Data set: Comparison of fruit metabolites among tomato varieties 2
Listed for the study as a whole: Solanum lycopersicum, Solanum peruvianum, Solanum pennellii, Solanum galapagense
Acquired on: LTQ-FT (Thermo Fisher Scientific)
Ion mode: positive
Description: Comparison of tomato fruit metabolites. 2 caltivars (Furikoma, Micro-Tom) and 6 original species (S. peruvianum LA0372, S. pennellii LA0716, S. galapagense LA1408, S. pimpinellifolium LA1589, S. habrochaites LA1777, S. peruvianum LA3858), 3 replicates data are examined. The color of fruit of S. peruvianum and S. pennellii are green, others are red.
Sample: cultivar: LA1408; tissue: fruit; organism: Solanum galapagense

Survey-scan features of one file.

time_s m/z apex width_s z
1285 520.233 5.2e4 14 -
1287 601.213 4.0e4 8 -
1287 1101.699 3.7e4 88 1
1287 1118.725 3.1e4 115 -
1287 342.134 2.7e4 8 -
1287 309.998 1.2e4 30 -
1287 380.037 9.7e3 58 -
1289 1081.543 5.0e4 10 -
1289 524.770 3.0e4 20 -
1289 381.036 2.1e4 37 -
1291 567.171 6.0e4 8 -
1291 521.129 2.0e4 10 -
1291 382.029 1.3e4 40 -
1295 945.426 3.4e4 8 -
1295 249.206 3.4e4 8 -
1295 978.490 2.8e4 10 2
1295 354.173 2.5e4 8 -
1297 142.098 7.5e4 14 -
1299 308.001 1.5e4 59 -
1301 1213.588 7.6e4 6 1
1301 1343.652 7.0e4 8 1
1301 142.098 6.1e4 10 -
1301 607.297 4.9e4 6 -
1301 607.285 9.3e3 14 -
1301 235.175 4.9e3 10 -
1303 224.186 1.5e4 42 -
1303 236.114 9.1e3 43 -
1305 503.191 4.8e4 8 -
1305 810.900 2.4e4 36 2
1305 1123.681 1.7e4 55 -
1305 195.088 1.1e4 32 -
1305 199.029 7.4e3 28 -
1305 810.448 7.3e3 14 -
1307 142.098 6.0e4 10 -
1307 511.312 3.5e4 8 -
1307 597.312 1.9e4 10 -
1307 294.264 1.7e4 34 -
1307 607.265 7.4e3 14 -
1309 607.320 3.7e4 8 -
1309 781.262 3.3e4 6 -
1309 619.208 2.4e4 8 -
1309 239.212 1.6e4 76 -
1309 610.297 9.8e3 82 -
1311 540.613 6.5e4 92 -
1313 376.045 1.2e4 38 -
1313 1139.653 1.1e4 12 -
1313 252.217 8.8e3 23 -
1315 516.773 4.9e4 8 -
1315 249.206 2.9e4 8 -
1319 391.284 8.1e3 16 -
1321 773.434 6.2e4 8 -
1321 1211.573 5.7e4 8 1
1321 1215.607 5.4e4 12 1
1321 473.202 4.5e4 8 -
1321 593.369 4.4e4 8 -
1321 1195.536 1.0e4 20 -
1321 609.309 9.4e3 16 -
1323 1195.579 6.6e4 12 1
1323 457.156 5.8e4 14 -
1323 555.297 5.5e4 8 -
1323 546.775 3.3e4 8 -
1323 739.428 3.2e4 16 -
1323 239.212 1.3e4 25 -
1323 810.435 1.2e4 30 2
1325 810.882 1.0e4 34 -
1327 1124.682 1.1e4 28 -
1327 378.082 4.5e3 22 -
1329 394.327 9.2e3 22 -
1333 1198.101 8.0e4 8 1
1333 579.391 6.0e4 10 1
1333 595.387 4.6e4 8 -
1333 619.210 3.4e4 10 -
1333 599.289 3.3e4 8 2
1333 741.428 2.8e4 14 -
1333 627.280 2.3e4 8 -
1333 1198.049 2.0e4 8 -
1333 741.461 1.9e4 12 -
1335 295.103 1.8e4 16 -
1335 325.113 1.6e4 32 -
1335 207.159 1.2e4 34 -
1337 1197.661 1.0e4 14 -
1337 540.938 7.4e3 14 -
1338 609.220 2.6e4 10 1
1340 1064.566 2.7e4 10 -
1340 308.001 1.4e4 54 -
1342 249.206 3.3e4 47 -
1344 811.419 7.6e4 99 -
1344 743.371 5.0e4 8 -
1344 435.124 4.3e4 10 -
1344 380.028 2.1e4 68 -
1344 382.029 1.3e4 28 -
1347 377.042 6.5e4 64 -
1347 553.286 3.5e4 8 -
1347 818.413 1.3e4 72 -
1347 811.437 5.5e3 19 -
1349 380.041 5.9e3 19 -
1353 199.029 8.3e3 29 -
1353 469.346 5.4e3 19 -
1355 810.434 1.3e4 32 -
1355 609.240 6.9e3 19 -
1357 810.398 3.5e4 52 -
1357 266.233 3.4e4 87 -
1357 610.274 2.7e4 56 -
1357 469.354 2.5e4 54 -
1357 1123.679 2.0e4 54 -
1357 294.264 1.4e4 19 -
1357 309.998 1.3e4 66 -
1357 1139.653 1.3e4 54 -
1357 207.159 1.2e4 29 -
1359 379.038 6.4e4 24 -
1359 465.139 5.4e4 7 -
1359 611.288 2.6e4 181 -
1359 810.879 8.8e3 15 -
1361 1046.554 4.1e4 7 -
1361 590.405 2.1e4 9 -
1361 239.212 1.6e4 35 -
1364 887.500 2.1e4 9 -
1366 1181.554 6.3e4 9 1
1366 294.264 1.5e4 29 -
1368 610.213 9.6e3 48 -
1368 540.604 9.5e3 61 -
1368 1118.688 5.8e3 11 -
1370 379.039 5.7e4 28 -
1370 457.155 1.8e4 15 -
1372 477.139 7.2e4 8 -
1372 810.899 2.9e4 41 -
1374 236.178 5.1e3 26 -
1376 457.207 3.9e4 5 -
1376 143.118 1.6e4 31 -
1376 818.915 1.2e4 25 -
1376 324.207 1.0e4 15 -
1376 235.185 4.1e3 9 -
1378 391.284 8.9e3 15 -
1379 457.156 7.9e4 9 -
1379 266.233 3.5e4 27 -
1379 650.378 2.3e4 11 -
1379 325.113 1.2e4 18 -
1381 533.302 7.5e4 8 -
1381 553.764 4.2e4 9 2
1381 1106.503 3.5e4 11 1
1381 619.209 1.8e4 15 -
1381 525.282 1.8e4 8 -
1383 609.270 7.5e4 57 -
1385 540.947 5.7e4 56 -
1385 249.206 2.8e4 27 -
1385 1119.728 1.9e4 123 -
1385 540.603 1.2e4 7 -
1387 224.186 1.5e4 15 -
1389 1134.006 3.5e4 9 -
1389 198.185 1.4e4 50 -
1389 207.159 1.3e4 13 -
1390 1094.738 4.9e4 12 -
1390 1094.201 3.7e4 12 -
1392 1138.512 4.4e4 12 2
1394 1092.917 6.4e4 7 -
1394 1092.699 5.5e4 14 3
1394 1093.341 4.4e4 7 3
1394 1092.795 4.1e4 9 -
1394 359.743 3.3e4 12 -
1394 1093.898 1.6e4 14 -
1396 1457.239 7.6e4 7 -
1396 1456.906 6.9e4 7 1
1396 1095.012 6.1e4 7 -
1396 1138.781 4.9e4 9 -
1396 539.616 3.9e4 10 -
1396 269.810 3.5e4 10 -
1396 359.747 2.7e4 16 -
1396 142.097 1.5e4 16 -
1397 1138.023 3.6e4 9 1
1397 1456.636 2.7e4 10 3
1397 1093.618 1.3e4 14 -
1403 249.206 2.8e4 12 -
1403 969.405 2.4e4 10 -
1403 239.212 1.4e4 11 -
1404 1107.462 3.4e4 8 -
1404 235.183 2.8e4 11 -
1404 379.035 7.3e3 24 -
1406 435.124 3.7e4 10 -
1406 378.040 2.5e4 23 -
1406 823.344 2.2e4 8 -
1406 521.166 2.2e4 9 -
1406 382.029 1.4e4 18 -
1406 810.382 1.3e4 20 -
1407 1192.054 3.8e4 6 -
1407 954.241 1.8e4 6 -
1407 1118.728 1.6e4 8 -
1410 810.900 1.5e4 14 -
1414 1260.581 6.0e4 7 -
1414 379.040 5.3e4 36 -
1414 932.034 5.3e4 8 -
1414 1164.579 2.9e4 10 -
1414 376.042 2.7e4 20 -
1414 539.615 2.3e4 7 -
1414 394.322 1.4e4 10 -
1414 539.605 1.2e4 16 -
1415 1164.217 5.5e4 10 -
1415 1164.465 3.8e4 11 -
1415 931.033 3.3e4 7 -
1415 269.811 1.6e4 11 -
1415 309.998 1.5e4 24 -
1415 207.159 1.5e4 20 -
1415 359.750 1.4e4 11 -
1417 249.206 3.1e4 29 -
1417 679.261 1.1e4 14 -
1419 380.029 2.0e4 25 -
1419 540.938 8.0e3 21 -
1421 609.270 7.1e4 37 -
1421 469.354 2.3e4 135 -
1423 239.212 1.4e4 23 -
1425 379.038 5.9e4 13 -
1425 541.275 1.3e4 13 -
1425 551.351 1.2e4 36 -
1425 199.029 1.0e4 18 -
1427 266.233 3.4e4 63 -
1429 1495.768 9.3e3 19 -
1429 1101.659 6.5e3 23 -
1431 381.036 2.0e4 39 -
1431 540.604 1.2e4 34 -
1434 378.043 7.9e3 56 -
1434 235.176 6.9e3 38 -
1436 541.281 2.3e4 52 -
1436 308.000 1.3e4 31 -
1436 391.284 1.1e4 23 -
1436 377.034 6.0e3 12 -
1438 427.160 7.7e4 8 -
1438 223.394 8.4e3 19 -
1438 379.042 6.5e3 10 -
1440 249.206 3.3e4 17 -
1440 143.118 1.3e4 40 -
1442 356.149 3.1e4 8 -
1442 818.411 1.8e4 44 -
1444 382.029 1.4e4 73 -
1444 1118.689 1.1e4 6 -
1444 195.087 8.1e3 8 -
1444 380.041 4.6e3 36 -
1446 236.184 5.0e4 34 -
1446 239.212 1.2e4 15 -
1448 610.210 9.0e3 44 -
1450 377.041 6.9e4 320 -
1450 309.997 1.0e4 19 -
1452 142.097 6.7e4 8 1
1452 266.232 3.4e4 21 -
1452 378.038 3.0e4 270 -
1452 249.206 2.7e4 10 -
1452 207.159 1.0e4 68 -
1452 1120.727 8.4e3 27 -
1455 811.379 7.7e3 17 -
1457 239.212 1.6e4 104 -
1457 634.284 4.8e3 17 -
1459 142.097 7.4e4 19 1
1459 635.303 1.3e4 17 -
1461 811.917 2.8e4 290 -
1461 469.347 3.9e3 21 -
1463 381.035 2.0e4 58 -
1465 378.027 1.7e4 19 -
1467 540.612 6.6e4 101 -
1467 634.300 4.7e4 19 -
1467 249.206 3.0e4 60 -
1467 236.114 7.5e3 25 -
1469 376.042 2.6e4 15 -
1474 380.041 7.0e3 60 -
1476 610.294 1.2e4 105 -
1478 611.286 3.2e4 295 -
1478 457.155 7.5e3 15 -
1480 379.038 6.2e4 68 -
1480 607.264 8.6e3 60 -
1482 1120.728 1.0e4 27 -
1484 470.357 7.5e3 50 -
1486 142.097 6.8e4 20 1
1486 437.238 4.7e4 8 -
1488 266.232 3.4e4 81 -
1488 143.118 1.1e4 47 -
1488 610.211 8.0e3 24 -
1488 235.171 4.4e3 12 -
1492 625.275 6.7e3 9 -
1496 224.185 3.3e4 8 -
1496 142.092 5.2e3 21 -
1498 207.159 4.7e4 9 -
1498 545.943 9.1e3 71 -
1500 252.217 4.0e4 13 -
1501 509.295 5.9e4 7 1
1503 581.316 5.6e4 7 -
1503 448.236 1.4e4 9 -
1503 224.187 8.3e3 7 -
1507 238.201 8.8e3 15 -
1511 808.314 3.7e4 8 -
1511 645.292 3.2e4 8 -
1511 378.042 1.0e4 41 -
1513 609.270 6.9e4 8 -
1513 810.936 8.9e3 32 -
1515 417.212 3.5e4 10 -
1517 382.029 1.8e4 54 -
1519 308.000 1.8e4 119 -
1519 324.207 9.6e3 108 -
1519 540.936 8.8e3 37 -
1519 143.101 5.4e3 22 -
1521 143.118 1.2e4 49 -
1523 609.290 2.6e4 28 -
1525 1028.504 2.1e4 29 1
1525 195.088 1.0e4 94 -
1529 142.097 7.6e4 54 -
1529 1101.661 8.0e3 62 -
1535 377.046 5.2e3 29 -
1538 236.114 8.8e3 41 -
1540 469.353 1.8e4 12 -
1540 545.943 9.3e3 19 -
1542 294.264 1.1e4 49 -
1542 195.088 9.8e3 21 -
1548 207.159 1.5e4 94 -
1550 198.185 1.7e4 102 -
1550 812.417 9.3e3 75 -
1552 540.946 6.2e4 291 -
1552 541.264 4.3e4 8 -
1552 1118.720 3.0e4 272 -
1552 609.290 2.9e4 33 -
1552 199.029 9.0e3 79 -
1552 1125.682 8.5e3 49 -
1552 834.405 6.2e3 28 -
1554 489.268 1.8e4 17 -
1559 249.206 3.0e4 26 -
1559 309.998 1.5e4 116 -
1561 142.098 5.2e4 9 -
1561 610.211 8.4e3 48 -
1561 377.033 4.9e3 18 -
1563 618.304 3.7e4 11 -
1563 224.186 2.2e4 24 -
1563 143.118 1.2e4 22 -
1563 1123.638 7.8e3 22 -
1563 311.995 5.5e3 8 -
1565 289.070 4.4e4 10 -
1567 545.943 8.2e3 24 -
1569 142.098 5.4e4 8 -
1571 469.353 2.6e4 35 -
1573 922.409 4.1e4 10 -
1575 266.232 3.3e4 80 -
1575 143.118 1.2e4 32 -
1579 541.281 2.6e4 98 -
1579 1139.648 2.1e4 157 -
1579 382.029 1.4e4 76 -
1579 325.113 6.4e3 14 -
1583 810.875 1.4e4 125 -
1583 236.178 7.1e3 22 -
1583 378.045 6.6e3 43 -
1583 143.101 6.4e3 24 -
1585 1101.656 6.9e3 15 -
1585 235.125 4.2e3 11 -
1587 143.118 1.1e4 26 -
1589 1119.723 2.0e4 279 -
1594 741.352 2.9e4 13 -
1596 377.965 4.7e3 17 -
1598 469.353 2.8e4 32 -
1600 1124.678 2.2e4 180 -
1600 610.211 1.1e4 13 -
1600 1123.640 5.8e3 30 -
1607 540.611 7.0e4 183 1
1607 394.331 7.9e3 13 -
1609 610.273 3.1e4 280 -
1611 1140.652 1.3e4 93 -
1611 380.036 9.3e3 30 -
1613 224.186 2.0e4 47 -
1615 474.158 6.4e4 9 -
1617 378.026 1.5e4 15 -
1620 609.290 2.9e4 85 -
1622 741.353 2.3e4 11 -
1622 143.118 9.1e3 15 -
1622 236.114 7.3e3 36 -
1624 249.206 2.7e4 32 -
1626 376.041 2.9e4 168 -
1626 143.118 1.1e4 19 -
1626 252.217 4.6e3 13 -
1626 611.271 3.7e3 19 -
1628 142.097 6.6e4 41 -
1628 303.050 2.5e4 17 -
1628 469.353 2.5e4 15 -
1628 199.029 1.0e4 93 -
1628 376.045 9.7e3 99 -
1630 1495.767 8.8e3 21 -
1630 1101.660 7.0e3 15 -
1632 379.033 7.2e3 19 -
1636 379.039 5.2e4 15 -
1636 381.035 2.1e4 195 -
1636 198.185 1.5e4 15 -
1636 207.159 1.1e4 57 -
1636 812.418 8.5e3 40 -
1641 239.212 1.6e4 67 -
1643 378.045 7.9e3 51 -
1643 625.275 5.4e3 23 -
1645 143.101 7.3e3 17 -
1647 266.232 3.3e4 46 -
1647 224.186 1.7e4 40 -
1647 195.088 1.1e4 17 -
1651 142.097 6.3e4 13 -
1651 551.351 1.5e4 31 -
1653 249.206 2.7e4 36 -
1653 382.029 1.7e4 48 -
1653 812.418 9.2e3 21 -
1653 207.159 7.8e3 10 -
1658 470.357 1.0e4 37 -
1662 294.264 1.0e4 49 -
1662 271.188 7.7e3 23 -
